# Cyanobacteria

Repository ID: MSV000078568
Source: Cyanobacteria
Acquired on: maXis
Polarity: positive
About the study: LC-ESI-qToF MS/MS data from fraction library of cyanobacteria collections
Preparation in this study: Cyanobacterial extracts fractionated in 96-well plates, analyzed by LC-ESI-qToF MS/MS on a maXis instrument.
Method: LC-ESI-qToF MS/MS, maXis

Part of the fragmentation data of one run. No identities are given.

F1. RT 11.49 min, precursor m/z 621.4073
Ion m/z: 139.037 173.077 267.124 304.269 323.186 376.295 407.277 408.282 477.357 491.337 507.377 508.375 547.402 556.467 567.380 618.454 619.360 619.409
Relative: 49 41 49 42 37 51 61 49 55 39 35 52 63 80 35 38 51 100

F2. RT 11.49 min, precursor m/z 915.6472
Ion m/z: 362.931 469.364 470.367 471.369 494.564 495.578 503.240 521.257 552.276 565.243 579.264 580.264 581.272 607.251 639.283 640.279 885.575 886.559
Relative: 9 100 39 22 18 20 12 11 10 10 20 10 9 13 9 14 10 8

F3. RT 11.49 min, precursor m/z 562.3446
Ion m/z: 158.968 173.104 222.159 226.949 251.047 252.055 320.211 362.925 377.186 378.138 378.189 419.231 430.914 517.344 519.465 559.337 560.386 560.421
Relative: 18 10 12 12 56 17 11 18 100 9 13 12 15 49 13 12 13 17

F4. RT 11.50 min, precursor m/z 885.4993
Ion m/z: 226.948 240.056 243.948 430.913 441.297 442.300 469.327 469.367 494.563 547.275 548.265 591.269 606.281 607.294 608.297 609.313 815.520 882.619
Relative: 21 14 12 16 61 24 11 13 14 24 12 13 14 100 30 15 18 13

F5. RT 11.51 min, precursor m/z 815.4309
Ion m/z: 150.126 226.948 252.131 287.163 294.937 299.209 301.215 302.075 337.134 339.289 498.903 514.795 520.385 589.351 640.302 811.645 813.535 813.636
Relative: 82 76 72 69 96 69 70 75 81 78 69 78 79 70 78 87 100 72

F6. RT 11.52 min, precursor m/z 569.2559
Ion m/z: 90.979 150.128 158.964 213.055 217.099 226.952 231.169 294.938 301.170 353.138 362.926 427.294 430.911 493.544 499.894 540.867 566.620 567.326
Relative: 15 19 47 16 32 100 16 22 20 16 30 18 26 15 21 18 30 17

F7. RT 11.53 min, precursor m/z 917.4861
Ion m/z: 340.305 481.253 494.566 495.560 521.251 552.270 565.241 579.258 580.261 581.265 606.252 607.251 608.250 639.281 641.291 799.541 859.549 885.547
Relative: 19 27 43 56 28 30 69 100 51 27 30 90 35 84 21 23 22 34

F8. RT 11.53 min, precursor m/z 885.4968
Ion m/z: 226.949 441.291 442.298 532.248 547.271 548.263 549.262 591.263 592.255 606.280 607.291 607.392 608.290 609.280 817.500 819.859 881.601 883.601
Relative: 30 57 27 31 82 43 33 64 41 60 100 28 76 36 26 28 25 25

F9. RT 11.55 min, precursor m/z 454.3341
Ion m/z: 107.083 163.149 227.253 232.978 256.263 257.264 258.271 320.854 385.228 413.274 414.268 417.317 419.743 450.961 451.257 451.434 452.516 452.811
Relative: 6 7 4 4 100 44 4 5 4 6 5 7 5 4 5 5 67 4

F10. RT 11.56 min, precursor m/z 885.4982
Ion m/z: 226.950 243.937 362.931 430.906 441.296 531.235 547.280 548.265 591.256 592.258 606.279 607.287 608.285 815.503 816.492 883.563 883.695 883.771
Relative: 44 19 23 28 23 19 27 26 29 25 100 96 60 21 19 23 20 19

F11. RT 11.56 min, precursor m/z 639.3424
Ion m/z: 122.098 153.129 173.111 195.101 226.952 267.282 270.273 283.265 311.326 401.947 413.226 413.331 421.343 469.929 569.321 636.331 636.380 636.536
Relative: 34 29 29 27 100 30 27 70 28 29 27 29 33 37 77 41 31 29

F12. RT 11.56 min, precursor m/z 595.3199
Ion m/z: 158.960 175.112 184.889 217.163 226.956 237.197 243.176 282.314 289.094 493.420 505.354 525.287 526.287 534.495 593.353 593.429 593.485 593.632
Relative: 33 32 90 33 59 40 40 32 32 32 33 100 36 35 37 76 49 46

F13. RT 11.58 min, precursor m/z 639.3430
Ion m/z: 109.065 150.128 158.973 165.091 226.954 239.046 265.972 301.294 302.200 311.290 336.922 378.366 430.919 431.934 481.259 570.312 619.619 637.444
Relative: 55 49 58 53 49 47 59 47 59 89 48 48 69 49 60 64 53 100

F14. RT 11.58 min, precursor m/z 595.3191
Ion m/z: 122.101 167.107 193.117 226.950 229.074 294.929 311.291 339.048 362.924 394.444 458.834 460.924 494.243 525.287 526.298 555.452 593.241 593.361
Relative: 34 41 38 69 33 36 34 37 33 40 35 52 33 100 54 36 33 47

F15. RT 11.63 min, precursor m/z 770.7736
Ion m/z: 203.113 223.120 226.950 229.167 265.962 362.918 367.157 418.269 430.910 498.896 566.884 634.874 635.878 702.865 711.394 767.537 767.646 768.637
Relative: 9 9 100 12 13 28 9 10 20 27 21 19 13 10 10 11 12 11

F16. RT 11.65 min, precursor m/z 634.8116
Ion m/z: 147.123 158.964 189.126 226.951 294.938 362.927 363.931 372.292 430.914 431.915 498.905 569.315 631.487 631.522 631.693 632.425 633.119 633.165
Relative: 8 35 8 64 14 100 20 8 61 13 21 16 12 12 9 12 11 9

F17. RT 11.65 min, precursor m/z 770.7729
Ion m/z: 158.965 226.951 227.046 227.956 311.204 329.257 335.176 339.205 362.919 371.168 430.912 431.925 498.900 566.886 634.868 700.790 768.486 768.567
Relative: 18 100 11 11 11 12 14 13 37 14 22 12 35 25 21 12 18 13

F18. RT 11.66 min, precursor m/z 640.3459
Ion m/z: 75.014 177.127 184.138 199.096 216.932 226.950 229.126 265.961 284.271 298.243 298.291 354.293 401.935 439.889 469.374 569.311 576.497 637.464
Relative: 49 48 55 91 50 75 47 69 52 46 54 47 70 47 68 100 49 75

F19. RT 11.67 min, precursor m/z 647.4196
Ion m/z: 211.053 226.949 394.264 407.273 478.361 518.388 519.400 558.391 559.395 561.402 629.473 630.483 631.478 644.489 644.535 645.363 645.409 645.486
Relative: 28 44 44 29 23 44 28 26 100 29 48 35 30 23 21 22 23 99

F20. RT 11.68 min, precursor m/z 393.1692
Ion m/z: 149.026 158.963 189.087 226.956 243.118 282.178 391.167 391.194 391.235 391.274 391.313
Relative: 58 54 55 44 39 60 36 100 30 42 38

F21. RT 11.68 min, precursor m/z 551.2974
Ion m/z: 127.038 132.988 221.143 258.282 268.299 282.310 290.012 299.355 425.274 442.300 481.261 508.401 533.577 548.356 548.413 549.338 549.479 549.609
Relative: 22 19 22 19 19 28 22 19 20 18 100 21 18 30 40 24 31 20

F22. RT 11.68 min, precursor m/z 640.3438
Ion m/z: 123.093 175.073 200.100 217.105 226.954 275.124 287.153 369.082 373.141 435.162 469.928 507.536 567.385 569.314 607.324 607.923 624.528 637.490
Relative: 44 30 33 38 45 34 31 31 34 35 30 31 38 100 35 32 32 44

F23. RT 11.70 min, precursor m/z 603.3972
Ion m/z: 197.975 206.085 265.962 267.059 287.204 291.200 292.223 293.212 313.277 347.160 362.922 380.314 401.936 430.920 470.953 557.374 601.461 603.403
Relative: 45 36 70 37 40 40 43 78 100 37 39 45 52 37 40 41 81 57

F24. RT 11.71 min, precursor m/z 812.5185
Ion m/z: 150.130 197.975 226.950 236.986 272.980 381.264 446.300 474.280 475.281 494.551 522.595 540.896 556.424 591.527 750.506 809.529 809.635 810.580
Relative: 37 20 28 17 20 25 23 100 42 20 17 21 17 19 18 20 21 27

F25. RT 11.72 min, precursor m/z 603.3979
Ion m/z: 129.985 158.963 226.952 232.160 251.206 265.962 291.199 308.263 333.954 360.194 401.935 430.915 498.904 501.832 601.349 601.449 601.465 601.478
Relative: 26 31 57 25 24 45 27 26 24 23 36 42 31 24 26 100 57 60

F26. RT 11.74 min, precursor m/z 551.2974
Ion m/z: 156.143 199.076 243.114 246.111 256.265 259.123 266.282 281.133 313.187 375.204 376.099 479.263 481.258 482.258 485.411 506.035 548.856 549.431
Relative: 40 53 36 38 35 38 36 35 37 35 35 43 100 59 40 36 39 38

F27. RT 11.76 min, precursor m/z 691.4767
Ion m/z: 193.119 194.119 223.133 235.130 263.162 282.319 301.211 321.245 363.094 363.246 365.264 475.400 510.341 629.480 644.516 645.549 689.407 689.509
Relative: 24 14 8 100 18 8 7 7 8 19 18 14 9 8 13 8 9 12

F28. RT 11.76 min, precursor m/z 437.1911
Ion m/z: 121.099 184.896 188.986 197.972 221.072 227.232 240.917 251.049 263.145 301.222 304.988 371.160 389.179 434.210 434.280 435.221 435.274 435.384
Relative: 32 35 62 32 31 35 32 39 32 32 31 41 38 39 100 56 48 48

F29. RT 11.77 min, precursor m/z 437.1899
Ion m/z: 113.131 185.892 203.100 214.245 242.283 252.871 273.062 295.901 301.174 349.183 350.944 397.350 434.285 434.408 435.205 435.290 435.366 435.444
Relative: 49 42 47 47 38 50 53 49 57 44 50 51 100 46 50 62 91 44

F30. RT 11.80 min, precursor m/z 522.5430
Ion m/z: 129.990 161.135 216.924 235.174 270.312 283.336 330.841 361.118 379.913 388.844 441.302 455.315 460.230 471.826 519.564 520.328 520.474 520.583
Relative: 42 42 44 52 80 40 80 43 47 55 56 100 50 44 54 49 44 43

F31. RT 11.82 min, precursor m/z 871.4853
Ion m/z: 226.949 265.961 401.943 430.909 452.520 473.334 533.251 534.260 566.884 592.262 593.276 594.272 600.878 603.468 867.668 868.599 869.598 869.683
Relative: 41 10 13 30 13 14 23 18 25 48 100 39 10 12 11 20 22 10

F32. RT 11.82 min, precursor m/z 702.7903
Ion m/z: 119.084 158.962 217.120 226.950 227.196 271.079 301.968 309.206 362.923 430.911 431.913 433.366 487.973 498.899 566.891 631.512 646.712 669.938
Relative: 8 28 8 100 8 8 9 8 28 65 13 8 10 19 12 10 8 11

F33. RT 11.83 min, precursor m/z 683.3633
Ion m/z: 123.117 135.109 139.114 217.040 226.958 310.320 367.222 429.098 430.925 457.003 515.843 522.583 613.345 680.504 680.562 681.390 681.462 681.565
Relative: 100 48 57 54 83 54 76 47 52 52 52 55 65 53 58 72 66 50

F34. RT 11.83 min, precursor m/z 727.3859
Ion m/z: 147.116 199.104 226.953 227.131 265.147 279.154 311.214 337.141 420.290 430.900 440.264 544.380 657.351 658.518 685.430 686.445 713.530 725.407
Relative: 38 44 52 38 41 38 48 36 42 58 37 38 44 38 100 65 38 69

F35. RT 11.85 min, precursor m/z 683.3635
Ion m/z: 70.987 148.071 149.135 150.124 175.067 227.952 247.834 262.242 269.225 273.143 277.150 613.331 621.471 667.716 679.946 681.009 681.395 681.517
Relative: 43 37 38 100 39 37 49 48 50 41 37 92 39 44 38 38 52 52

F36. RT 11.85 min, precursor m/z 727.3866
Ion m/z: 184.889 219.147 226.950 234.152 252.880 269.992 301.170 309.167 401.246 430.919 460.937 472.289 525.285 526.827 643.508 685.436 686.433 723.497
Relative: 40 40 41 41 54 51 41 40 48 60 40 44 49 39 41 71 100 44

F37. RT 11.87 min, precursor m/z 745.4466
Ion m/z: 151.142 179.140 226.951 251.160 252.168 267.196 362.931 463.344 469.923 495.367 496.369 498.913 517.349 518.351 742.495 742.807 743.433 743.527
Relative: 7 6 8 28 7 8 6 6 10 13 6 9 100 31 8 8 6 7

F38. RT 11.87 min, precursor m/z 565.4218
Ion m/z: 137.087 158.962 189.093 209.150 226.949 227.953 282.316 294.941 362.925 379.317 430.910 435.381 477.390 478.392 529.818 535.293 547.469 563.374
Relative: 13 43 14 31 72 21 13 40 100 43 39 13 86 33 15 17 30 16

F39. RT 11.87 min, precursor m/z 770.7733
Ion m/z: 158.966 197.966 226.952 265.962 317.930 336.189 336.930 362.925 366.202 430.912 495.367 498.899 535.891 566.891 634.867 640.938 768.490 768.600
Relative: 33 25 100 25 20 20 18 40 17 40 20 59 21 43 25 18 25 46

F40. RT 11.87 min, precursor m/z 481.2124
Ion m/z: 109.106 137.923 158.965 212.231 226.956 241.130 278.839 289.088 382.410 419.329 441.299 441.364 442.298 478.400 478.744 479.245 479.286 481.205
Relative: 27 20 20 21 24 28 20 19 20 19 100 21 73 23 29 34 23 22

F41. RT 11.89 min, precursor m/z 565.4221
Ion m/z: 158.963 209.152 226.951 294.938 323.254 362.928 379.320 393.333 430.913 431.913 435.380 465.391 477.389 478.393 547.468 548.473 562.400 562.448
Relative: 16 23 74 15 11 75 16 20 65 15 15 17 100 36 33 16 14 12

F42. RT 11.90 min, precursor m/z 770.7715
Ion m/z: 129.986 158.965 193.078 199.942 226.952 265.961 362.926 363.276 430.912 498.903 500.921 559.272 566.883 634.875 659.507 724.425 767.544 768.605
Relative: 14 23 20 13 100 20 25 15 31 52 13 13 19 29 19 13 14 46

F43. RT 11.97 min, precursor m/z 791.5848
Ion m/z: 135.080 226.950 246.111 285.251 294.984 313.138 346.211 407.329 408.333 409.330 425.340 426.339 430.909 435.224 448.373 623.300 789.451 789.528
Relative: 9 11 11 11 9 11 17 100 18 14 44 17 14 11 9 9 10 10

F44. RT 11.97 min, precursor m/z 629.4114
Ion m/z: 147.119 149.090 179.097 226.948 255.116 270.976 283.168 327.322 362.928 371.161 390.228 455.232 484.959 541.266 561.462 627.325 627.370 627.450
Relative: 54 38 41 52 40 51 54 39 49 46 46 45 39 41 42 100 70 74

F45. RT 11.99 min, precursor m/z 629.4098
Ion m/z: 158.958 226.947 273.200 281.080 286.867 317.093 317.206 359.184 375.204 390.189 465.228 582.340 585.301 598.881 627.328 627.379 627.531 629.404
Relative: 49 100 57 49 71 55 49 51 49 68 55 49 61 52 66 66 74 60

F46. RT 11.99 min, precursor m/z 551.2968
Ion m/z: 143.066 199.090 226.953 227.271 229.099 235.177 269.297 280.986 285.198 296.168 349.882 353.255 481.258 482.203 503.251 548.366 548.409 549.592
Relative: 47 48 51 59 43 56 69 53 47 49 43 43 100 51 45 45 73 62

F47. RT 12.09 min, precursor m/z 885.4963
Ion m/z: 158.970 209.052 226.949 243.942 494.564 495.566 534.243 547.266 548.274 566.887 593.268 606.281 607.287 608.292 609.289 811.641 815.506 883.547
Relative: 11 11 42 11 14 12 12 42 20 16 12 42 100 53 16 13 11 16

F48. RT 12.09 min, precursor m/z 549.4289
Ion m/z: 116.068 121.101 127.035 150.126 226.955 243.933 271.155 288.152 305.286 336.273 368.329 411.898 423.315 481.266 482.262 546.493 547.337 547.596
Relative: 25 25 25 29 37 25 27 30 26 24 24 24 27 100 27 28 32 42

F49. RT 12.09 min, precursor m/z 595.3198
Ion m/z: 158.965 226.951 254.289 265.179 265.967 301.917 337.142 362.929 368.313 467.544 506.566 510.287 525.282 525.316 526.295 593.361 593.409 593.495
Relative: 35 71 46 28 26 28 33 41 36 25 26 28 100 44 51 36 38 38

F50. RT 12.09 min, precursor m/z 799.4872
Ion m/z: 90.979 158.963 174.019 196.176 226.951 311.137 321.138 389.847 390.326 413.258 430.910 476.192 498.893 645.338 728.455 797.540 797.625 799.480
Relative: 37 47 31 32 100 32 30 30 29 36 76 29 62 42 34 33 43 89

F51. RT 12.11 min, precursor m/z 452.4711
Ion m/z: 171.003 184.892 226.954 242.284 245.943 273.062 287.076 325.262 347.215 385.206 393.201 405.238 437.431 449.220 449.331 450.198 450.311 450.730
Relative: 29 36 30 45 37 38 35 39 31 39 30 34 33 100 30 32 56 33

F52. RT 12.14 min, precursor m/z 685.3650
Ion m/z: 181.083 200.105 227.136 232.105 249.157 265.964 269.006 329.239 362.931 420.229 443.221 444.323 488.259 665.461 669.548 683.431 683.527 683.601
Relative: 9 9 10 9 8 17 9 9 9 8 9 8 9 8 8 100 12 11

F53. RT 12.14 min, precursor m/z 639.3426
Ion m/z: 137.057 168.065 191.142 200.102 217.105 226.946 232.984 299.203 353.206 396.842 437.330 440.323 506.330 522.653 569.309 570.308 637.432 637.526
Relative: 45 41 48 48 41 59 41 41 41 43 100 41 41 48 86 44 61 45

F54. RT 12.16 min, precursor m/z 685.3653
Ion m/z: 168.101 169.165 178.115 193.199 207.042 226.951 239.100 265.954 291.154 299.067 307.193 345.226 373.324 437.327 440.192 574.204 682.432 683.428
Relative: 8 8 6 8 6 7 6 7 13 6 6 7 7 7 6 7 7 100

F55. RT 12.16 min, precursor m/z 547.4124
Ion m/z: 130.155 158.965 243.949 259.016 292.197 326.266 341.134 368.293 368.322 377.143 437.350 481.260 508.556 529.359 544.562 545.338 545.413 545.787
Relative: 22 22 21 21 23 34 21 25 22 22 23 100 29 24 30 26 60 22

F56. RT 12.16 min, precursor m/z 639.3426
Ion m/z: 165.012 226.950 265.961 283.257 294.935 311.310 319.225 511.261 513.364 520.566 553.301 569.311 570.299 573.302 592.294 636.470 636.927 637.534
Relative: 29 100 31 30 34 30 30 29 31 30 32 34 33 33 30 36 35 48

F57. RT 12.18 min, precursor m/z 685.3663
Ion m/z: 226.956 664.456 665.457 683.430
Relative: 9 22 16 100

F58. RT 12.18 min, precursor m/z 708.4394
Ion m/z: 307.108 439.200 440.203 495.264 496.269 497.269 498.267 551.325 552.330 553.325 607.384 608.389 609.400 663.451 664.454 665.455 666.469 705.549
Relative: 4 26 8 100 41 11 5 57 25 13 35 13 4 89 46 11 3 3

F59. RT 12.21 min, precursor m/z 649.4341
Ion m/z: 138.030 149.095 207.097 211.059 226.951 235.128 236.144 243.940 292.234 319.224 407.274 430.930 447.901 449.325 465.368 515.886 647.426 647.511
Relative: 33 28 27 42 39 100 43 31 26 43 25 32 46 24 24 27 47 40

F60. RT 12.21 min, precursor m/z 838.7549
Ion m/z: 138.062 173.078 174.080 175.120 176.141 197.971 226.949 286.953 291.155 362.921 430.905 469.804 498.897 566.886 625.426 634.878 702.863 771.484
Relative: 6 100 13 12 9 6 54 6 6 13 13 7 9 17 6 9 13 7

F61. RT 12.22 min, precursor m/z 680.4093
Ion m/z: 226.951 383.133 430.911 439.202 440.208 441.205 495.264 496.266 497.271 551.325 552.330 553.332 607.385 608.387 663.451 664.453 665.457 678.472
Relative: 8 5 4 24 9 4 66 25 7 27 10 4 22 7 100 50 11 8

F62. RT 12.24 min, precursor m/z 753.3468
Ion m/z: 94.062 226.948 265.957 281.209 362.927 380.016 419.749 424.784 683.423 685.431 685.518 686.436 687.435 687.499 688.444 749.609 750.522 751.523
Relative: 6 6 7 4 5 5 8 6 8 100 4 43 8 6 5 5 8 5

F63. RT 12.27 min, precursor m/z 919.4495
Ion m/z: 226.954 243.944 257.099 258.103 259.076 259.108 260.077 260.142 261.130 261.193 430.913 432.289 436.295 645.274 650.499 685.434 686.428 917.593
Relative: 18 7 100 14 13 7 8 6 13 6 9 7 7 6 7 12 7 8

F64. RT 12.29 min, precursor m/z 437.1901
Ion m/z: 129.990 135.006 184.890 204.773 243.121 282.312 301.223 321.181 368.253 375.262 394.291 396.209 408.855 423.307 434.290 435.158 435.225 435.271
Relative: 47 38 43 57 43 47 40 45 37 40 55 45 57 41 79 48 42 100

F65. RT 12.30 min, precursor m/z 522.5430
Ion m/z: 150.124 198.224 226.954 252.874 253.070 400.139 421.107 441.284 455.317 455.380 458.941 463.316 485.788 501.422 506.568 519.456 520.538 520.579
Relative: 32 34 31 30 32 37 35 42 51 32 34 42 32 31 31 32 100 42

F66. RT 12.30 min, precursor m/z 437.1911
Ion m/z: 132.983 180.172 181.105 184.886 216.929 291.244 301.172 325.058 331.116 355.296 367.288 371.166 395.172 409.233 434.289 435.214 435.249 435.285
Relative: 38 48 49 51 53 47 31 37 40 39 36 30 37 40 100 33 46 63

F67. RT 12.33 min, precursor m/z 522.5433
Ion m/z: 219.798 254.283 270.318 271.320 330.868 371.167 385.298 388.852 389.877 408.982 417.240 455.268 485.786 507.377 520.327 520.414 520.537 520.576
Relative: 46 46 62 49 48 49 50 59 60 50 50 100 52 62 90 73 69 88

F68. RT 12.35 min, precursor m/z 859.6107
Ion m/z: 226.951 237.109 243.942 291.191 362.923 441.291 442.296 449.294 461.369 498.907 501.349 566.894 601.459 687.543 755.577 757.596 758.597 857.696
Relative: 54 20 16 18 17 22 19 16 23 17 36 16 24 21 19 100 62 52

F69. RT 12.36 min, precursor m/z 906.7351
Ion m/z: 226.950 362.927 430.912 494.566 498.896 521.258 537.243 538.263 566.247 581.269 608.253 609.228 625.258 634.867 702.864 770.849 903.566 904.571
Relative: 100 26 22 42 34 20 21 23 23 20 23 26 30 21 23 27 51 49

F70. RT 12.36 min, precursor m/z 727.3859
Ion m/z: 158.959 174.076 226.950 283.094 388.853 437.967 467.384 521.935 605.242 612.912 685.434 686.438 687.438 688.448 723.549 723.953 725.418 725.616
Relative: 5 4 6 4 4 4 4 4 4 4 100 49 13 5 4 4 5 5

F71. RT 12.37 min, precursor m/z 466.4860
Ion m/z: 130.156 158.960 177.114 184.895 197.968 226.958 243.288 259.937 266.961 313.134 375.389 442.363 452.302 463.272 463.298 463.771 464.283 464.331
Relative: 28 28 24 25 31 26 30 32 25 27 25 27 26 100 43 64 67 30

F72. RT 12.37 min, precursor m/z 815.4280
Ion m/z: 135.105 150.126 158.969 221.158 226.953 270.982 363.291 373.275 449.299 498.905 534.248 545.295 651.884 813.474 813.513 813.591 813.650 813.690
Relative: 13 100 14 14 24 15 13 13 15 13 17 18 14 18 20 14 14 27

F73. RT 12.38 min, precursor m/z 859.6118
Ion m/z: 207.101 226.949 362.924 377.277 441.299 449.276 505.353 574.501 729.563 756.594 757.596 758.599 759.605 785.623 855.588 856.608 857.588 857.684
Relative: 15 42 15 18 22 17 20 17 20 19 100 35 15 14 17 17 14 52

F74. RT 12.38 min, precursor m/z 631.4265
Ion m/z: 129.993 139.028 149.136 158.964 226.949 294.941 311.296 313.276 317.210 345.231 362.927 430.915 454.875 498.907 502.395 629.336 629.433 629.475
Relative: 11 10 10 55 100 11 11 15 11 11 83 50 12 20 13 12 12 18
